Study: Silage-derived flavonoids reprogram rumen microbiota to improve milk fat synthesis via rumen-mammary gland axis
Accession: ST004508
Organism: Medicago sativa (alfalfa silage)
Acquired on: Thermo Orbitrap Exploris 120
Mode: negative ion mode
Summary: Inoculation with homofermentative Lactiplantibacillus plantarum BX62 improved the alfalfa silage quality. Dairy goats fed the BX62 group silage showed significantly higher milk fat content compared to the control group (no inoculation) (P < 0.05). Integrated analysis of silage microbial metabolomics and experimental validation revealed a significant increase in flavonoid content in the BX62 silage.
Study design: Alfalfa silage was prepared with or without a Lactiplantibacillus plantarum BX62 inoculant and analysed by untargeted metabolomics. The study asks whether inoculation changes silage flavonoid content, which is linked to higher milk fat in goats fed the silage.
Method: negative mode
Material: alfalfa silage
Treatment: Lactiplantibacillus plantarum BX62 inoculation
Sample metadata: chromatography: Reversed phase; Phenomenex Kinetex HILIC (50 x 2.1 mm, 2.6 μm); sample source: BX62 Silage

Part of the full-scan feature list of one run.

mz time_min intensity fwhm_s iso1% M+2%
89.024 3.33 7.3e7 2 - -
209.081 3.33 1.0e7 3 13 -
329.159 3.34 3.9e7 3 16 2
343.211 3.35 9.0e7 20 20 2
173.117 3.35 8.2e7 3 10 -
185.117 3.35 2.4e7 3 10 -
273.170 3.35 1.3e7 7 - -
363.074 3.35 1.2e8 5 16 3
582.277 3.36 3.6e7 4 59 -
598.254 3.37 4.2e7 4 38 8
263.128 3.37 1.2e7 3 17 -
241.107 3.37 8.3e6 3 15 -
536.253 3.37 1.9e7 3 58 -
533.165 3.37 1.3e7 3 30 7
641.206 3.37 1.0e7 4 32 8
551.258 3.38 1.9e8 3 59 -
517.191 3.38 5.7e7 4 26 5
1103.524 3.38 1.2e7 3 75 -
383.068 3.38 3.3e7 5 42 -
347.076 3.38 1.5e7 2 18 -
413.078 3.39 2.5e7 5 50 -
463.225 3.39 1.4e7 3 52 -
478.230 3.40 9.6e7 3 53 -
589.284 3.40 6.2e7 4 61 -
121.029 3.40 4.2e7 1 - -
559.274 3.40 1.2e7 3 56 -
957.466 3.40 9.6e6 3 56 19
231.159 3.41 1.8e7 3 13 -
253.049 3.41 1.5e7 3 16 -
516.256 3.41 1.0e7 4 56 -
427.126 3.41 1.3e7 9 20 -
663.227 3.41 9.5e6 3 35 -
827.165 3.41 9.4e6 5 38 14
121.029 3.42 6.8e7 2 8 -
193.050 3.42 6.3e7 3 11 -
331.045 3.42 3.8e7 3 20 3
299.185 3.42 1.6e7 4 19 -
229.143 3.42 1.2e7 3 - -
1089.545 3.42 1.0e7 3 66 17
315.050 3.42 3.4e8 3 18 3
267.123 3.42 1.2e8 3 15 2
574.279 3.42 9.4e7 3 62 -
223.133 3.42 4.0e7 3 14 -
535.253 3.42 9.2e6 2 - -
329.029 3.44 3.3e7 3 17 -
225.112 3.44 3.1e7 3 15 -
345.227 3.44 3.0e7 16 21 -
285.075 3.44 1.5e7 3 16 -
245.138 3.44 1.9e7 3 14 -
667.222 3.44 1.2e7 4 32 12
301.034 3.45 9.5e7 3 16 2
582.258 3.45 2.1e7 3 33 8
269.138 3.45 2.5e7 3 18 -
399.164 3.45 1.6e7 6 20 -
411.131 3.46 9.7e7 5 18 3
299.018 3.46 3.4e7 4 16 -
501.251 3.46 3.3e7 3 53 -
943.487 3.46 1.0e7 3 51 15
333.107 3.46 9.3e6 5 30 -
588.277 3.46 8.4e6 4 59 -
558.266 3.46 2.3e7 3 58 -
303.216 3.46 1.5e7 3 17 -
587.081 3.46 1.4e7 2 33 7
601.097 3.46 8.3e6 2 30 -
629.257 3.47 1.7e7 3 35 -
285.039 3.48 6.4e8 4 16 2
571.086 3.48 1.2e8 2 35 8
493.235 3.48 1.2e7 3 52 -
697.178 3.48 9.4e6 3 40 14
398.073 3.48 3.0e7 4 39 -
525.138 3.48 1.6e7 2 29 -
811.185 3.48 1.3e7 2 42 -
566.282 3.48 1.2e7 2 64 -
581.287 3.49 1.1e8 3 60 -
269.175 3.49 1.1e7 3 19 -
207.065 3.49 1.0e7 3 11 -
507.243 3.49 8.9e6 3 - -
485.237 3.50 1.3e7 3 56 -
785.226 3.50 1.3e7 4 45 15
341.089 3.50 9.9e7 4 13 3
615.112 3.50 2.3e7 2 37 9
574.259 3.50 1.5e7 3 65 -
797.154 3.50 1.2e7 6 38 15
227.128 3.51 9.0e7 3 13 1
243.123 3.51 2.0e7 4 15 -
513.159 3.51 1.6e7 3 27 5
508.240 3.51 1.1e7 3 59 -
559.216 3.51 1.2e7 3 30 -
329.065 3.52 1.1e9 4 18 3
659.138 3.52 2.8e8 4 38 10
229.143 3.52 5.9e7 3 13 -
149.060 3.52 2.9e7 1 - -
392.060 3.52 1.9e7 4 19 4
722.133 3.52 1.6e7 4 37 10
855.211 3.52 1.6e7 4 45 17
73.238 3.52 1.3e7 3 - -
314.041 3.52 1.0e7 4 - -
695.114 3.53 8.0e7 4 35 35
397.203 3.53 1.2e8 4 47 -
149.060 3.53 4.1e7 2 10 -
795.414 3.53 2.5e7 3 59 24
428.222 3.53 1.3e7 3 45 -
201.112 3.54 9.0e7 3 12 -
269.138 3.54 3.7e7 3 17 -
495.189 3.54 3.3e7 4 22 5
508.258 3.54 2.4e7 4 56 -
413.147 3.55 1.2e7 4 15 -
271.060 3.55 3.0e7 3 17 -
675.133 3.55 9.0e6 2 40 -
345.060 3.56 1.7e7 3 21 -
383.068 3.57 1.2e7 4 41 -
681.144 3.57 1.0e7 4 34 -
629.128 3.57 4.1e7 3 39 9
667.223 3.57 2.1e7 5 - -
665.104 3.57 1.5e7 2 39 34
594.760 3.57 8.8e6 5 37 -
267.123 3.58 6.0e7 3 17 2
301.201 3.58 1.9e7 8 16 -
299.055 3.59 1.0e9 3 17 2
599.117 3.59 1.7e8 3 36 8
635.094 3.59 4.2e7 3 37 35
517.191 3.59 2.7e7 4 25 -
245.138 3.59 2.3e7 3 12 -
284.031 3.59 1.5e7 3 - -
362.050 3.59 1.3e7 3 18 -
594.258 3.59 1.3e7 5 26 -
435.229 3.59 1.2e7 4 55 -
335.031 3.59 1.1e7 3 20 30
223.133 3.59 1.0e7 3 16 -
331.117 3.60 1.6e7 3 21 -
679.276 3.60 9.2e6 3 73 -
255.159 3.60 8.5e6 3 15 -
507.251 3.60 2.0e7 4 53 -
615.112 3.61 2.4e7 3 37 9
315.050 3.61 1.0e8 4 18 2
781.435 3.61 2.1e7 3 42 13
420.224 3.61 1.6e7 2 48 -
115.076 3.62 5.2e7 2 7 -
413.216 3.62 1.4e7 3 43 -
313.034 3.62 1.4e7 3 - -
605.083 3.62 8.4e6 1 32 -
569.107 3.63 2.0e7 2 32 -
493.235 3.63 2.0e7 5 56 -
585.102 3.63 2.3e7 2 36 10
331.044 3.63 2.2e7 3 10 5
591.242 3.63 1.1e7 3 63 -
601.096 3.63 9.9e6 3 34 -
269.044 3.64 1.4e9 3 16 2
539.096 3.64 6.4e7 3 31 7
763.287 3.64 1.3e7 3 81 -
555.091 3.64 1.4e8 3 33 8
303.216 3.64 2.4e7 6 18 -
375.074 3.64 2.0e7 4 19 -
771.284 3.64 1.6e7 3 76 -
285.039 3.65 1.4e9 3 17 2
571.086 3.65 9.1e7 3 32 7
283.024 3.65 2.6e7 3 17 41
591.068 3.65 1.0e7 3 32 40
734.266 3.65 8.4e6 3 87 -
301.034 3.66 4.5e7 3 15 2
607.062 3.66 9.0e6 3 33 31
199.133 3.66 2.0e7 6 14 -
698.255 3.66 1.3e7 3 75 -
845.450 3.66 8.7e6 4 55 14
599.240 3.66 8.3e6 4 74 -
267.029 3.67 4.0e7 3 16 -
706.253 3.67 8.4e6 2 63 -
211.133 3.67 1.3e7 3 15 -
420.206 3.69 2.8e7 3 49 -
323.185 3.71 1.4e7 4 19 -
427.232 3.71 3.2e7 3 45 -
795.452 3.71 1.7e7 3 48 12
435.229 3.71 1.3e7 4 52 -
191.070 3.71 8.5e6 2 - -
811.446 3.72 1.2e7 6 49 -
363.193 3.72 3.4e7 4 21 31
327.216 3.73 7.5e8 4 20 2
655.440 3.73 7.5e7 3 40 -
215.128 3.73 3.8e7 3 11 -
390.212 3.74 2.2e7 4 19 -
377.159 3.74 1.4e7 3 24 -
957.503 3.76 3.3e7 4 51 18
429.081 3.76 2.6e7 5 24 4
201.149 3.76 1.5e7 4 12 -
497.204 3.77 1.6e7 4 24 6
470.232 3.77 9.4e6 3 54 -
624.287 3.77 1.1e7 4 61 -
495.189 3.77 9.7e6 5 26 -
964.492 3.77 9.7e6 3 110 -
343.081 3.78 1.6e7 3 18 -
485.237 3.79 8.4e7 4 52 -
971.482 3.79 4.2e7 4 58 16
971.984 3.79 1.8e7 3 132 -
399.070 3.80 1.8e8 4 22 4
331.248 3.80 2.6e7 3 20 3
277.034 3.80 1.6e7 5 15 -
227.128 3.80 1.5e8 3 13 1
183.138 3.80 4.4e7 3 12 -
269.081 3.80 1.1e7 3 18 -
413.216 3.81 1.3e7 4 42 -
